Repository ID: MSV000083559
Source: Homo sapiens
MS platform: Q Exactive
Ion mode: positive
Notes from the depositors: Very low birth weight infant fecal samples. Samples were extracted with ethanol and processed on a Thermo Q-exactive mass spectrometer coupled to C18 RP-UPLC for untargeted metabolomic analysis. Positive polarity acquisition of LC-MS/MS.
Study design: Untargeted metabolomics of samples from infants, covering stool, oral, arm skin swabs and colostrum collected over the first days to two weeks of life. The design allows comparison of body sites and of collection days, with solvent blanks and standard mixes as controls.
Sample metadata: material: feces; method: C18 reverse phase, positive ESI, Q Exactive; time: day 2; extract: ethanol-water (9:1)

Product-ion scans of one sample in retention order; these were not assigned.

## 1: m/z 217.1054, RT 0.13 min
217.105 = 100 | 199.996 = 2
195.018 = 6 | 194.944 = 22
183.101 = 2 | 177.007 = 18
176.971 = 3 | 176.933 = 2
173.081 = 17 | 167.023 = 3
157.026 = 7 | 155.071 = 15
149.012 = 19 | 131.001 = 6
129.055 = 3 | 111.044 = 9
105.033 = 2 | 101.060 = 2
89.060 = 2 | 84.960 = 1
56.965 = 1

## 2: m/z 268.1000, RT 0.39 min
268.103 = 8 | 195.018 = 3
177.007 = 15 | 152.057 = 7
149.012 = 8 | 137.066 = 5
137.046 = 32 | 136.062 = 100
131.002 = 3

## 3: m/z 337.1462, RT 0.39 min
337.147 = 100 | 133.106 = 1
132.102 = 26 | 87.100 = 1
86.097 = 18

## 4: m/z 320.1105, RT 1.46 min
320.110 = 100 | 303.141 = 30
303.106 = 1 | 267.122 = 1
239.128 = 1 | 123.081 = 1
89.023 = 1

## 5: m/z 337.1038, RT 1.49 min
337.103 = 100 | 230.902 = 1
184.170 = 20 | 139.038 = 2
109.065 = 1 | 95.049 = 1
52.903 = 1

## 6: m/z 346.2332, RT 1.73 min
329.207 = 8 | 328.205 = 28
284.179 = 2 | 222.142 = 2
178.116 = 10 | 177.112 = 9
135.091 = 5 | 134.089 = 35
133.086 = 50 | 91.064 = 5
90.063 = 35 | 89.060 = 100
87.044 = 2

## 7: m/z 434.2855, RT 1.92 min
417.259 = 3 | 416.257 = 13
178.116 = 8 | 177.112 = 11
135.090 = 3 | 134.089 = 25
133.086 = 53 | 91.064 = 3
90.063 = 26 | 89.060 = 100
87.044 = 4

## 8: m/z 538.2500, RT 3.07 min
538.251 = 100 | 520.242 = 16
338.233 = 23 | 165.091 = 18
163.112 = 17 | 161.133 = 16
159.117 = 19 | 147.117 = 23
145.101 = 20 | 143.107 = 27
135.117 = 19 | 133.101 = 28
127.112 = 18 | 125.096 = 36
123.117 = 22 | 123.081 = 20
121.101 = 25 | 119.086 = 26
109.101 = 42 | 109.065 = 21
107.086 = 44 | 105.070 = 17
99.044 = 19 | 95.086 = 35
93.070 = 25 | 81.070 = 32
71.050 = 17 | 59.050 = 22

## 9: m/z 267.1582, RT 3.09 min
267.157 = 100 | 249.185 = 9
249.149 = 10 | 231.139 = 7
209.118 = 10 | 207.138 = 5
191.107 = 5 | 173.096 = 6
151.112 = 6 | 143.107 = 6
137.096 = 5 | 133.101 = 7
125.096 = 7 | 121.101 = 11
119.086 = 6 | 111.081 = 5
109.101 = 5 | 109.029 = 9
107.086 = 8 | 99.081 = 8
99.044 = 8 | 97.065 = 5
95.086 = 8 | 93.070 = 8
89.060 = 8 | 81.070 = 7
73.029 = 9 | 71.086 = 6

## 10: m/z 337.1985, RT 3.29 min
337.199 = 100 | 319.226 = 7
319.190 = 6 | 301.180 = 4
268.190 = 7 | 197.154 = 10
169.159 = 4 | 147.116 = 4
135.081 = 4 | 133.101 = 5
127.111 = 4 | 125.096 = 6
123.081 = 4 | 121.101 = 5
119.086 = 6 | 113.060 = 6
109.101 = 5 | 109.065 = 5
107.086 = 7 | 105.070 = 4
97.065 = 5 | 95.086 = 6
93.070 = 6 | 85.065 = 4
81.070 = 7 | 71.086 = 4
71.049 = 4 | 69.070 = 5

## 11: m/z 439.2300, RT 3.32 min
439.229 = 100 | 185.154 = 8
184.074 = 5 | 149.060 = 6
133.101 = 5 | 133.086 = 6
127.112 = 4 | 125.096 = 6
123.080 = 6 | 121.101 = 5
119.086 = 4 | 111.080 = 5
109.101 = 8 | 109.065 = 6
107.086 = 9 | 104.107 = 5
99.044 = 6 | 97.101 = 6
97.065 = 5 | 95.086 = 11
95.049 = 6 | 93.070 = 7
89.060 = 12 | 83.086 = 4
83.049 = 5 | 81.070 = 7
71.049 = 5 | 69.070 = 5

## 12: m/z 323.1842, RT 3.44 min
323.183 = 100 | 305.211 = 27
305.174 = 48 | 289.180 = 21
287.164 = 23 | 165.090 = 39
153.091 = 26 | 149.060 = 35
135.081 = 25 | 125.096 = 27
119.086 = 23 | 113.060 = 23
109.101 = 24 | 109.065 = 23
107.085 = 35 | 105.070 = 21
99.080 = 41 | 99.044 = 23
95.086 = 33 | 95.049 = 24
93.070 = 22 | 85.065 = 19
81.070 = 31 | 71.086 = 51
69.070 = 25 | 67.055 = 20
59.050 = 31 | 57.070 = 25

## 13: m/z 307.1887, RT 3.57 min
307.188 = 100 | 290.183 = 10
289.180 = 36 | 271.169 = 7
261.185 = 11 | 243.174 = 10
179.107 = 8 | 151.076 = 8
149.096 = 7 | 145.102 = 6
137.096 = 7 | 135.080 = 7
125.096 = 7 | 123.080 = 9
109.101 = 8 | 107.086 = 8
105.070 = 7 | 99.080 = 8
95.086 = 12 | 93.070 = 8
87.044 = 7 | 83.086 = 6
81.070 = 12 | 73.065 = 17
71.086 = 9 | 69.070 = 8
67.055 = 7 | 57.070 = 10

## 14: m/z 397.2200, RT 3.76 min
397.220 = 100 | 255.211 = 7
213.164 = 7 | 209.117 = 11
183.138 = 7 | 159.117 = 8
147.117 = 7 | 145.101 = 8
135.117 = 5 | 133.101 = 8
131.086 = 5 | 127.112 = 5
125.096 = 7 | 123.117 = 5
121.101 = 9 | 119.086 = 6
109.101 = 11 | 107.086 = 10
105.070 = 7 | 99.044 = 11
97.101 = 8 | 95.086 = 14
93.070 = 11 | 83.086 = 5
81.070 = 11 | 71.086 = 5
71.050 = 5 | 69.070 = 6

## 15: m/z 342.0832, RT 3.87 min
284.029 = 2 | 283.026 = 13
267.016 = 4 | 265.017 = 9
239.000 = 6 | 220.990 = 3
212.985 = 4 | 163.076 = 4
150.984 = 5 | 150.063 = 7
149.060 = 68 | 106.037 = 7
105.034 = 100 | 95.049 = 6

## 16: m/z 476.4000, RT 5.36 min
403.206 = 2 | 310.282 = 23
309.278 = 100 | 195.099 = 5
133.086 = 5 | 121.101 = 3
109.101 = 3 | 97.101 = 2
95.086 = 5 | 89.060 = 10
83.086 = 3 | 81.070 = 4
71.086 = 3 | 69.070 = 5
57.070 = 3

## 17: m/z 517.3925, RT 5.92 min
517.386 = 17 | 363.173 = 14
307.108 = 7 | 251.046 = 2
234.119 = 12 | 233.115 = 100
193.122 = 3 | 153.127 = 2
127.075 = 3 | 113.060 = 3
101.060 = 2 | 95.085 = 3
81.070 = 3 | 71.086 = 2
57.071 = 6

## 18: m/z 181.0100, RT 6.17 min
171.978 = 2 | 164.082 = 5
148.962 = 4 | 141.066 = 3
140.996 = 19 | 140.082 = 2
139.988 = 96 | 125.972 = 5
117.981 = 4 | 116.972 = 100
114.956 = 2 | 98.961 = 9
57.935 = 3

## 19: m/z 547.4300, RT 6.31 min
547.433 = 54 | 250.253 = 2
236.135 = 10 | 235.131 = 100
87.044 = 10

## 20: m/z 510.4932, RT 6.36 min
493.481 = 2 | 492.479 = 5
282.279 = 11 | 265.272 = 19
264.269 = 100 | 254.248 = 3
252.269 = 10 | 250.253 = 6
237.241 = 2 | 236.237 = 17
95.086 = 3 | 89.060 = 3
82.065 = 4 | 81.070 = 4
69.070 = 2 | 57.070 = 2

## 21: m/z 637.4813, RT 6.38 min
412.367 = 35 | 411.363 = 100
264.268 = 2 | 145.102 = 2
137.096 = 4 | 119.086 = 2
107.086 = 2 | 101.071 = 2
95.086 = 5 | 93.070 = 2
81.070 = 15 | 59.050 = 4

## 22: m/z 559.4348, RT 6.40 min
559.438 = 18 | 234.119 = 12
233.115 = 100 | 117.091 = 2
59.050 = 11 | 57.070 = 2

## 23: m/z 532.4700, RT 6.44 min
532.470 = 100 | 249.146 = 37

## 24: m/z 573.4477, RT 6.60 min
573.449 = 25 | 261.146 = 3
234.118 = 9 | 233.115 = 100
193.122 = 4

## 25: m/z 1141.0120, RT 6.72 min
617.511 = 10 | 547.490 = 24
546.486 = 100

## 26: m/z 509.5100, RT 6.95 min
447.343 = 2 | 310.310 = 9
299.305 = 24 | 283.282 = 16
282.279 = 100 | 281.295 = 30
271.275 = 27 | 255.251 = 13
254.248 = 97 | 253.263 = 27
226.217 = 7 | 166.852 = 2
133.086 = 4 | 90.977 = 2
89.060 = 9 | 73.029 = 3
57.070 = 4

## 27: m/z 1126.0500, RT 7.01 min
589.552 = 7 | 588.554 = 50
587.550 = 100 | 586.518 = 11
561.506 = 7 | 560.502 = 7

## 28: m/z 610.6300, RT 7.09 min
566.568 = 13 | 565.566 = 28
328.340 = 4 | 327.337 = 23
311.313 = 19 | 310.309 = 94
309.326 = 34 | 300.309 = 3
299.306 = 26 | 284.267 = 4
283.286 = 11 | 283.263 = 19
282.278 = 100 | 281.295 = 38
264.268 = 4 | 262.253 = 4
133.086 = 3 | 118.067 = 2
95.086 = 3 | 91.058 = 2
89.060 = 4 | 71.086 = 3
59.050 = 3 | 57.070 = 5

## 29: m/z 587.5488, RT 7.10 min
587.550 = 100 | 586.517 = 11

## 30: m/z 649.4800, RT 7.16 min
649.478 = 15 | 595.936 = 3
338.289 = 3 | 314.869 = 2
267.121 = 37 | 266.275 = 4
265.271 = 5 | 264.268 = 17
263.255 = 4 | 262.252 = 14
256.234 = 18 | 255.232 = 100
253.105 = 12 | 248.029 = 3
117.091 = 2 | 115.931 = 2
90.977 = 3 | 89.060 = 4
85.102 = 3 | 72.980 = 2
71.086 = 3 | 69.070 = 4
59.050 = 25 | 57.070 = 5
57.034 = 4

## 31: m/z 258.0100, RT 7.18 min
191.016 = 3 | 190.020 = 23
155.964 = 4 | 148.009 = 6
147.014 = 18 | 107.061 = 5
105.004 = 12 | 104.008 = 79
90.977 = 12 | 87.977 = 100
80.948 = 14

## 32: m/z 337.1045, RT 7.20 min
337.105 = 100 | 296.149 = 1
278.140 = 1 | 266.776 = 1
226.952 = 5 | 185.165 = 1
184.889 = 1 | 183.083 = 1
172.087 = 2 | 158.964 = 7
91.923 = 1 | 90.977 = 11
64.978 = 1

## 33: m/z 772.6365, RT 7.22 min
593.570 = 2 | 592.569 = 6
575.557 = 4 | 574.556 = 12
562.553 = 3 | 328.321 = 3
282.279 = 8 | 265.272 = 15
264.268 = 100 | 253.272 = 2
252.269 = 18 | 236.238 = 12
121.101 = 2 | 111.092 = 5
110.071 = 19 | 109.101 = 2
109.076 = 3 | 107.085 = 2
95.086 = 3 | 93.070 = 2
82.065 = 2 | 81.070 = 4
67.055 = 3 | 59.050 = 4
56.050 = 3

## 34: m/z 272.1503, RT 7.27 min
272.150 = 100 | 232.128 = 3
232.069 = 19 | 231.144 = 4
231.124 = 22 | 230.140 = 44
188.118 = 1 | 184.890 = 1
162.998 = 8 | 149.071 = 5
148.087 = 4 | 135.003 = 2
125.072 = 1 | 124.087 = 5
90.977 = 1 | 87.977 = 1
64.978 = 2 | 59.061 = 1

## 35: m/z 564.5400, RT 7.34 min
547.528 = 2 | 546.524 = 5
327.337 = 5 | 310.310 = 19
309.326 = 6 | 299.305 = 5
284.293 = 3 | 282.279 = 19
281.295 = 7 | 281.266 = 2
280.263 = 11 | 264.268 = 6
263.256 = 17 | 262.253 = 100
250.252 = 5 | 135.117 = 2
121.101 = 4 | 119.086 = 3
96.081 = 2 | 95.086 = 4
94.065 = 9 | 93.070 = 3
83.086 = 2 | 81.070 = 4
79.054 = 3 | 67.055 = 3

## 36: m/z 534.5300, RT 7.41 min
534.524 = 5 | 282.279 = 12
280.263 = 2 | 278.284 = 6
265.272 = 15 | 264.269 = 100
252.268 = 10 | 251.257 = 4
250.253 = 24 | 236.238 = 9
82.065 = 6

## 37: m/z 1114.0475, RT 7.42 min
739.870 = 2 | 702.531 = 3
575.521 = 27 | 574.517 = 100
563.519 = 21 | 562.517 = 69
452.894 = 2

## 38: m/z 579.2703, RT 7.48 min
263.256 = 3 | 262.253 = 10
164.921 = 100 | 142.939 = 18

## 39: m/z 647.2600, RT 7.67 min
232.908 = 41 | 164.921 = 100
142.939 = 24

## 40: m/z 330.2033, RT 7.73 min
307.899 = 6 | 289.889 = 8
284.883 = 73 | 283.886 = 8
282.883 = 12 | 266.873 = 100
265.875 = 10 | 264.873 = 28
262.899 = 5 | 254.888 = 6
248.862 = 6 | 244.889 = 47
240.894 = 5 | 236.878 = 8
226.877 = 46 | 222.884 = 7
217.902 = 6 | 208.883 = 9
208.128 = 6 | 207.124 = 43
204.873 = 16 | 199.891 = 7
182.889 = 11 | 166.098 = 8
165.114 = 26 | 148.087 = 6
124.087 = 33 | 57.935 = 10

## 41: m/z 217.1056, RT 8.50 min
217.105 = 100 | 195.017 = 4
194.944 = 20 | 193.948 = 2
177.007 = 39 | 176.973 = 11
174.083 = 2 | 173.081 = 16
167.023 = 12 | 157.026 = 12
156.074 = 2 | 155.071 = 16
149.012 = 52 | 131.002 = 20
129.055 = 2 | 128.951 = 3
111.044 = 13 | 100.991 = 2
89.060 = 2 | 56.965 = 2
55.055 = 2

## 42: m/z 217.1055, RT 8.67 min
217.106 = 100 | 195.018 = 9
194.944 = 24 | 177.007 = 55
176.973 = 9 | 173.081 = 22
167.024 = 17 | 158.949 = 2
157.026 = 9 | 155.070 = 21
149.012 = 62 | 131.002 = 24
129.054 = 3 | 128.951 = 3
111.044 = 12 | 89.060 = 4
84.960 = 4 | 84.111 = 2
57.055 = 2 | 56.965 = 2
56.913 = 2 | 55.055 = 2
54.046 = 1

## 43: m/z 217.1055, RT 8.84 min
217.105 = 100 | 199.097 = 3
195.018 = 9 | 194.943 = 20
177.007 = 53 | 176.972 = 7
173.081 = 15 | 167.022 = 12
157.026 = 11 | 155.070 = 17
149.012 = 54 | 131.001 = 19
129.054 = 3 | 111.044 = 10
101.060 = 2 | 89.060 = 2
84.960 = 2 | 83.049 = 2
56.965 = 3
